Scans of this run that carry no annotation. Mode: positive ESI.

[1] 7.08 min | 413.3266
strong (>30%): 413.3233
medium (5-30%): 201.0139 397.4223 410.2003 274.0794 232.8786 401.9424 297.2830 314.1594 221.1454 340.0611 238.0061 411.2369 136.0417 394.1754
weak (<5%): 339.2175 347.7529 411.2046 338.2029 333.8285 154.1478 337.6797

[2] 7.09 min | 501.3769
strong (>30%): 501.3707
medium (5-30%): 427.3216 158.9639 458.2669 499.6544 324.1647 239.0789 257.0728 434.2035 129.9572 414.1075 499.3519 464.1997 496.1238 236.9173 354.2859 438.2606

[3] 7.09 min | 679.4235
strong (>30%): 677.4672 238.9097 612.4169 548.4097 665.1992 172.8924 295.1660 423.3360 252.0555 265.9720 537.4025 107.9686
medium (5-30%): 136.0069 287.1750 362.8560 391.1878 473.7898 235.0583 648.8845 323.1872 675.6294 300.0863

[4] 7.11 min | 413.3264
strong (>30%): 413.3242
medium (5-30%): 338.0967 255.1617 227.1525 129.0671 120.0610 390.1709 126.9526 184.8938 198.0479 226.0410 283.2557 218.1015 349.6632 361.1784 193.9796 344.1879 371.1718
weak (<5%): 95.0822 409.1448

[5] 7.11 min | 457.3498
strong (>30%): 457.3556 133.0888 363.7361 133.0590 128.9586 397.3548 278.2103 371.1603 238.1105 437.3403
medium (5-30%): 455.1534 125.0959 412.3718 407.8093 339.3201 404.3801
weak (<5%): 142.8191

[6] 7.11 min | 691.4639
strong (>30%): 691.4653 539.3032 219.1373 175.0792 646.4734 492.7515 374.3227 196.1534 553.4009 157.0201 311.2943
medium (5-30%): 554.3965 510.2179 689.4447 371.1642 541.0378 650.4266 689.3559 234.2413 427.2064 688.5096 226.9396

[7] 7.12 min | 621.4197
strong (>30%): 621.4183 313.1829 619.4481 280.8824 188.0874 133.9858 619.4141 531.3367 325.9086 619.5151 265.9557 314.1965 349.1126 517.8076 467.1890 619.1386 389.2358
medium (5-30%): 456.8194 578.3385 619.4321 418.2408 564.9576

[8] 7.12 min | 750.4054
strong (>30%): 709.3788 711.3750 693.3550
medium (5-30%): 553.3862 693.4754 489.1970 710.3835 217.1091 127.9750 402.7648 300.0208 129.9822 151.1405 244.9835 251.1810 693.2545 239.0881 362.1019 637.1455 693.1706 694.3763 733.5128

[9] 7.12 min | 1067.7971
strong (>30%): 553.3882 553.2578 537.3961 313.1817 554.3895 555.2441
medium (5-30%): 342.8710 367.1489 448.1953 286.9355 315.2044 316.1804 226.0500 263.1975 504.7797 354.9455 455.3190 534.9995 603.0895 314.1699 535.2849 540.3899

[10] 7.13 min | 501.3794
strong (>30%): 501.3765
medium (5-30%): 246.9437 215.1983 177.1340 499.3518 366.7523
weak (<5%): 348.2578 184.8877 499.5341 181.1245 158.9639 182.8877 259.1031 292.7840 323.7526 165.1048 203.1301 362.6701 478.7020 214.9035 499.2584 144.0753

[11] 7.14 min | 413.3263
strong (>30%): 413.3273
medium (5-30%): 237.1286 184.8857 350.1173 149.0240 293.1417 343.2248 227.7979 243.8446 371.1487 114.0982 153.0600 372.1578 371.1755

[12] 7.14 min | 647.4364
strong (>30%): 647.4373 367.2060 367.2365 451.4877 612.9044 241.8596 405.1608 539.3631 158.9614 343.8482 474.3227 148.9730 371.1674 345.2890 602.1025 627.3616 528.3130 228.8685 349.2055 383.1264 642.1376 301.1698

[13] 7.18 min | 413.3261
strong (>30%): 413.3253
medium (5-30%): 338.1038 148.0755 233.0334 128.1078 336.9958 353.2824 359.2215 252.1533 190.0522 266.3355 293.0019 345.7032
weak (<5%): 409.4666 333.9119

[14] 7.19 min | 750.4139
strong (>30%): 709.3798 693.3383
medium (5-30%): 711.3780 713.4017 712.3668 710.3862 333.0687 488.1891 396.9619 317.0727 487.1842 313.1784 319.1991 376.8683 316.0599 677.3217 696.3499 653.3459 290.9953 353.2188 351.1794 510.9461

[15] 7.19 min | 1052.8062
strong (>30%): 537.3955 538.3996
medium (5-30%): 226.9505 539.4012 129.9866 458.3305 333.1268 320.9474 507.1472 134.9990 284.8220 430.9743 533.8029 765.7042 854.7327 238.9618 775.2393 251.0799 304.9185 586.4023 694.9319 977.9974

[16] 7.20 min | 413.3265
strong (>30%): 413.3236
medium (5-30%): 109.0988 383.0803 129.0740 364.0949 387.9691 159.0445 376.2279 347.0932 411.0760 185.8914 225.0997 96.0806 183.0988 189.1236 396.4236 291.3355 319.1031 297.2697 181.2265 206.0256 397.4030

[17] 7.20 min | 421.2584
strong (>30%): 153.0541 365.1044 335.2341 254.8537 214.1634 226.0503 126.0640 277.0931 135.0479 267.8681 237.1474 117.1265 350.0770 184.8905 309.1249 332.0531 350.1068 364.0783
medium (5-30%): 421.2526 185.0240 361.2304 305.1868

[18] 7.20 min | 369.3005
strong (>30%): 369.2995 115.0507 187.0138 268.2559 303.1111 324.3300
medium (5-30%): 159.1198 314.6645 172.1084 183.2011

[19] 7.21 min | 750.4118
strong (>30%): 711.3821 710.3854 709.3854 712.3877
medium (5-30%): 399.0632 491.7190 693.3602 235.1563 439.2785 712.4290 714.3752 343.1369 472.2495 387.2050 413.2903 271.0764 640.2952 184.8891 417.2935 555.7524 265.9691 287.8436

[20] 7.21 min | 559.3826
strong (>30%): 559.3831 307.2068 184.0561 221.1132 132.0898 260.9071 421.2548 107.9626 346.0445 556.7241 129.9914 133.0890
medium (5-30%): 250.1163 223.9575 271.1518 174.9399 459.2949 472.2278 486.3318 486.9552 548.9326 404.3326

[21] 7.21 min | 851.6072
strong (>30%): 851.6061 537.3892
medium (5-30%): 421.2639 227.9557 226.9519 259.9179 206.2542 465.2091 158.9660 441.1493 539.3793 407.1028 844.4490 538.3982 291.8861 375.8999 341.2187 553.3762 157.8920 223.1273 337.1012 427.7625

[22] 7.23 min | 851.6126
strong (>30%): 851.6001 537.3989 538.3974
medium (5-30%): 158.9716 820.5485 335.2193 556.8223 212.8429 365.1162 564.7356 184.8831 266.9370 377.2320 424.7502 540.5800 339.8852 541.4595 336.2354 463.2956 539.7612 476.7753 553.4178

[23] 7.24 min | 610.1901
strong (>30%): 355.0711 356.0941 285.0139 287.0133 384.9716 148.9853 400.9776 339.0345 184.9021 267.0053 326.9732 300.0624 415.0276
medium (5-30%): 233.1917 265.0155 366.9433 402.9847 517.3279 169.0410 344.9825 607.4626 256.2312

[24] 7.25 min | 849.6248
strong (>30%): 537.3954 538.4034
medium (5-30%): 540.3932 779.5167 539.3922 242.9343 383.3204 196.0470 480.2438 158.9610 449.2398 391.7717 782.5533 227.9236 505.4490 357.1680 369.2086 705.7808 779.5720 134.9988 224.8720 335.2183

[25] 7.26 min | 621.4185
strong (>30%): 621.4101 311.2901 563.6561 619.3929 178.9315 242.9623 492.2821 285.0937 318.8430 579.3140
medium (5-30%): 619.6050 451.2500 537.3947 619.1173 240.9649 274.1677 405.1359 484.7774 578.3467 409.1466 291.1612 309.1622

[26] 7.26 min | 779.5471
strong (>30%): 779.5469
medium (5-30%): 527.3288 554.2874 226.9690 267.1216 545.5736 145.1017 539.4082 265.9648 488.7953 227.9446 335.2256 508.2764 556.8153 695.4659 271.9117 537.3907 184.8826 371.1579 312.0702 320.8613 777.5616

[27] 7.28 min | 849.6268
strong (>30%): 537.3956 538.3952 539.3969
medium (5-30%): 405.0965 845.2166 226.9675 233.0576 428.8738 322.9508 337.1310 798.6716 133.9834 232.9088 254.7992 275.0554 252.8681 339.2539 409.8010 782.8887 202.9400 361.3295 303.2422

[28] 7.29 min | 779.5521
strong (>30%): 162.9915 777.5352 285.8407 175.9545 249.0561 318.7334 464.1951 315.1088 346.7957 371.1831 488.7082 288.9110 364.7576 537.3726 537.4141 295.0119 306.1814 180.1746 409.1807 445.8679 777.8959 448.3635

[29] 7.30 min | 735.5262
strong (>30%): 735.5238
medium (5-30%): 140.0453 733.5490 711.9518 106.9516 158.9642 332.9024 435.0590 733.4130 312.9405 712.5042 731.3434 320.8769 282.1519 344.7722 369.0135 409.1093 601.0396 184.8833 649.4423 372.1432 374.3696

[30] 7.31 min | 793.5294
strong (>30%): 793.5302 252.8814 231.1086 278.1809 329.2448 537.3905
medium (5-30%): 304.9922 357.1557 243.9477 112.0182 156.1039 730.5201 284.8227 392.9126 515.2663 668.7830 226.9460 365.2300 554.3740 742.7389 285.8044 203.1220

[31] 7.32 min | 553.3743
strong (>30%): 550.6293 519.3402 216.8280 201.1073 255.2511 226.1161 411.9400 551.3711 115.9641 313.1871 298.3585 386.1757 230.9180 391.2100 331.3318 200.8647 551.6406 355.0773 481.3017 200.1657 325.1908 280.8862

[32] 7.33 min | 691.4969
strong (>30%): 691.4951
medium (5-30%): 249.1823 457.3008 561.1943 311.2857 677.3231 386.7860 659.8672 689.4999 686.6161 350.1142 352.9091 411.7704 607.4336 689.5460 245.8975 173.0968 307.1056 320.2318 348.8083 638.4784 665.7084

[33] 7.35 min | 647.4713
strong (>30%): 647.4688
medium (5-30%): 162.1314 336.9268 559.2341 243.1119 564.1019 427.7663 312.8662 357.9933 376.8764 162.9420 252.8715 348.7968 379.8303 448.7940 282.2619 539.4236 581.3005 643.8955 226.9487 404.2522 453.3127

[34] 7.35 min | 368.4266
strong (>30%): 368.4263
medium (5-30%): 143.9655 324.3221 140.0027 325.3383 333.0364 231.1113 338.1518 216.1835 237.0491 285.9454 254.1137 199.0689 167.9868 176.1845 266.0240 366.1316 363.7856

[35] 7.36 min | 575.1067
strong (>30%): 573.4113 262.9007 348.7745 411.1685 516.4094 242.9599 341.1118 494.2993 129.9868 573.3669 197.9752 282.2853 281.2997 162.0174 387.7806 409.1312 198.9369 346.7888 348.8043 411.1241 507.2419 264.9182

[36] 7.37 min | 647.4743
strong (>30%): 647.4690
medium (5-30%): 132.1082 546.4084 372.1765 443.3888 443.4977 357.1552 108.9430 320.8719 111.0471 307.8352 361.1299 363.2852 132.9881 264.1962 270.9816 347.1859 561.3793 613.8768 637.9257 370.9003 331.6689

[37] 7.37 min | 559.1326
strong (>30%): 171.1229 339.3464 429.1470 358.1481 142.9431 188.1069 283.2462 559.1287 281.2901 208.9039 489.2772 168.1393 299.2600 262.1335 556.5647 464.7968 291.9032 557.4995 239.1593 544.0893 200.8648 545.4876

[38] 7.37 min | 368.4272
strong (>30%): 368.4288
medium (5-30%): 187.9950 139.0742 321.2478 282.2790 140.0665 168.9144 364.7738 162.9360 179.1640 349.8128 317.8075 325.3202 324.3158 252.7295 318.1127 324.1617 201.1695

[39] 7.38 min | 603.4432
strong (>30%): 603.4450
medium (5-30%): 537.3983 129.9847 542.3657 292.1698 481.6819 599.8886 559.0749 366.2255 147.0773 329.1221 257.1435 517.3693 557.1471 205.1182 323.2629 195.0015 231.1298 357.2335 588.3815 155.0876 346.7929

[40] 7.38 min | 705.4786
strong (>30%): 705.4778 703.5038 581.6949 226.9580 301.1843
medium (5-30%): 371.1572 181.9534 484.3633 158.9640 387.1973 408.0915 507.6550 378.8152 539.3920 488.1200 593.3889 227.9486 419.1946 637.7447 367.2030 357.1845 703.4646

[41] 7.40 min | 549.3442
strong (>30%): 489.3163 377.1853 276.1627 322.1613 177.9855 188.1449 161.0663 185.1890 228.8958 248.1746 344.8050 339.2580 179.0599 291.0330 499.3834 207.0695 296.3470 437.2274 386.1793 485.2917 219.1728 115.9597

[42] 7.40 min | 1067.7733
strong (>30%): 538.3980 537.3981 553.3746 551.3997 539.3942
medium (5-30%): 516.4681 552.4181 462.2466 491.8907 313.1823 423.1970 551.3503 329.2517 148.9367 185.8614 273.7666 553.2530 383.1930 356.8644 993.4766 551.2849 302.2141

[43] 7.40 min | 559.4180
strong (>30%): 559.4198
medium (5-30%): 225.9274 240.1820 217.0770 156.1386 557.5082 186.8884 217.9341 409.4551 556.5969 357.9970 158.9590 257.0921 232.8514 283.2660 421.0292 504.3816 557.3651 557.8278 226.9547 505.2715 557.4330

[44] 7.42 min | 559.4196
strong (>30%): 559.4144
medium (5-30%): 301.2136 222.8978 433.3696 369.1571 443.1233 195.0953 556.6943 302.2185 469.8636 209.1679 310.0661 408.7779 175.0790 413.6574 511.4047 517.3405 206.0564 500.9224 547.6727 551.2931 557.8434

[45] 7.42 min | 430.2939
strong (>30%): 318.1680 430.2887 131.9636 371.2135 319.1562 427.3396 243.0773 311.2940 232.9724 195.0842 211.1472 364.2672 303.2350
medium (5-30%): 388.1601 255.1359 426.2396 314.6671 428.0619

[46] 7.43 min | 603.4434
strong (>30%): 603.4357 542.3425 430.2070 274.1436 537.3937 145.0683 201.1293 177.1073 482.3401 206.1164 371.2140 247.1468 361.2233 228.1470 230.1558 275.1377 539.3491 144.1516 366.2212 123.0826 518.8309 289.1138

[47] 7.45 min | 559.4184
strong (>30%): 301.2105 559.4225 302.2216
medium (5-30%): 517.3326 509.1489 446.2624 435.2952 535.3268 430.4545 439.3158 371.1261 473.3587 511.3473 155.0116 213.1015 303.2253 309.2367 445.2678 221.1160 241.2938 518.3561 301.1391

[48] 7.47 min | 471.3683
strong (>30%): 471.3660
medium (5-30%): 173.1128 128.1488 295.2387 130.1665 437.0878 437.2043 200.0985 275.1687 331.1766 142.1306 339.1782 385.9769 406.7582 415.1300 469.3396 162.9413 466.3692 195.9924 469.1930
weak (<5%): 220.9804 116.0522

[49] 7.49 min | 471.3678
strong (>30%): 471.3697
medium (5-30%): 116.0542 291.1184 424.2711 286.0165 217.0099 217.1008 366.9896 250.0473 387.1701 355.2164 289.0573 392.3607 147.0001 427.3308 183.9671 330.9156 445.2264 305.1732 468.4298 133.9861 266.0862

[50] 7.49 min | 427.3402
strong (>30%): 427.3381
medium (5-30%): 311.3021 425.1899 320.3532 425.2761 225.0163 217.7846 284.2890 255.0669 328.1156 404.2169 390.2268 317.7047 341.1749 379.1718 139.8523 193.0470 198.1296 129.8645 138.0341 181.8112 424.4925

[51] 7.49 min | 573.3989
strong (>30%): 573.3986 490.3081 540.8632 435.1381 303.2119 293.0197 540.3541 409.1256 180.1431 455.3242
medium (5-30%): 240.9738 222.9550 301.1498 529.3808 447.0972 185.0702 136.9605 344.1481 123.9457 570.4740 570.3837 568.8589

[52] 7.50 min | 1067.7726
strong (>30%): 553.3696 537.3956 551.4094 552.4117
medium (5-30%): 226.9509 555.3659 555.2557 320.8939 554.3734 553.2707 437.2372 390.0814 538.3951 556.3724 588.7245 136.0722 184.9024 314.1826 776.0342 518.7603 539.3815 553.4562

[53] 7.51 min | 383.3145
strong (>30%): 383.3165
medium (5-30%): 185.0321 212.0627 187.0627 363.1598
weak (<5%): 328.0864

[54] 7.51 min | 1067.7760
strong (>30%): 553.3689 537.3882 551.4019
medium (5-30%): 552.4117 554.3792 555.3841 538.3959 553.2699 313.1710 388.8751 538.2136 526.6362 556.3848 959.4159 369.1964 538.0890 957.6536 374.8938 284.8192 277.1759 511.8923 553.1186

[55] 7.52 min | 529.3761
strong (>30%): 529.3691 143.0205
medium (5-30%): 193.0800 342.2636 451.3954 346.7964 161.0285 133.0270 515.3957 188.1232 431.3925 319.0219 273.1316 354.8635 427.0095 445.8604 326.1354 257.0284 411.3060 184.8914 482.3764 443.3843

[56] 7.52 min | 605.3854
strong (>30%): 537.3989 538.4015 539.3848
medium (5-30%): 321.0728 197.9753 403.2048 603.4526 243.9507 546.8222 184.9861 603.4182 138.1041 544.3861 247.1255 306.2064 329.2266 184.8805 296.0835 323.1661 544.4604 343.9078 521.3923

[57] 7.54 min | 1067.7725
strong (>30%): 553.3712 537.3928 554.3770
medium (5-30%): 551.4097 556.3763 551.3691 154.9075 444.8269 552.7907 555.3768 494.1932 557.5694 416.3831 384.9171 394.9822 593.8052 129.9846 538.4004 153.0552 313.1832 314.1772 383.3057

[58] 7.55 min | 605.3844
strong (>30%): 537.3953 538.3957 539.3896 603.4153 134.0850
medium (5-30%): 410.2731 579.7326 207.0981 242.9413 277.1592 226.9518 269.1627 282.0313 351.1090 536.1514 129.9936 371.2104 541.7250 282.2787 536.2758 434.2535 602.8261

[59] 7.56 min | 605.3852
strong (>30%): 537.3975 538.3967 603.4075
medium (5-30%): 539.3998 329.1469 543.3599 577.5493 578.9851 275.0689 343.8189 200.9491 325.2300 148.9221 251.1338 183.0743 525.2802 603.4407 223.1389 207.0923 563.3174 230.9782 540.4086

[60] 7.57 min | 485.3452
strong (>30%): 485.3436
medium (5-30%): 125.0937 234.1348 245.2267 333.0654 483.4563 172.1161 483.2506 371.0915 436.4128 482.2448 400.2047 325.2120 470.3349 483.1937 335.8098 483.5132
weak (<5%): 326.1567 452.2137

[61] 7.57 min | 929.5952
strong (>30%): 537.3940 415.1926 172.1133 116.0537 416.1859 417.1847 538.3712 538.4108
medium (5-30%): 926.6505 385.1083 107.9728 414.2940 173.0940 135.1241 379.9195 415.3033 539.4199 349.2169 690.4331 272.2177 414.2251 394.3573

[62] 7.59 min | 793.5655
strong (>30%): 793.5596
medium (5-30%): 537.4075 790.5727 143.0143 193.0854 234.0891 366.1964 297.0909 580.5522 167.7960 508.4035 718.2418 672.4570 403.1685 197.9724 730.5212 277.1003 377.2745 789.5698 130.1638 261.0645 277.1359

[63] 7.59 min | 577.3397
strong (>30%): 240.9636 409.1441 170.9349 168.9384 188.9466 574.4016 373.2955 242.9555 221.1810 410.1492 95.0920 284.2718 222.9428 321.1404 377.7966 529.1372 173.8779 354.4022 412.1457 463.3127 166.9231 179.0439

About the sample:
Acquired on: maXis
Preparation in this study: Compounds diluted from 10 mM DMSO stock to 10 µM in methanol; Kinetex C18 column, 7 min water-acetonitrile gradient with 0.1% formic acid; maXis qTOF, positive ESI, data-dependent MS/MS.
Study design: Spectral library of NIH Natural Product Library compounds, each acquired as a single pure compound at 10 µM in methanol by LC-MS/MS. There is no biological comparison; the runs serve as reference spectra.
Method: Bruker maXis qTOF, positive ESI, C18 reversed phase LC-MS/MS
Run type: standard
Material: natural product library compound MLS001076861
Title: NIH Natural Products Library
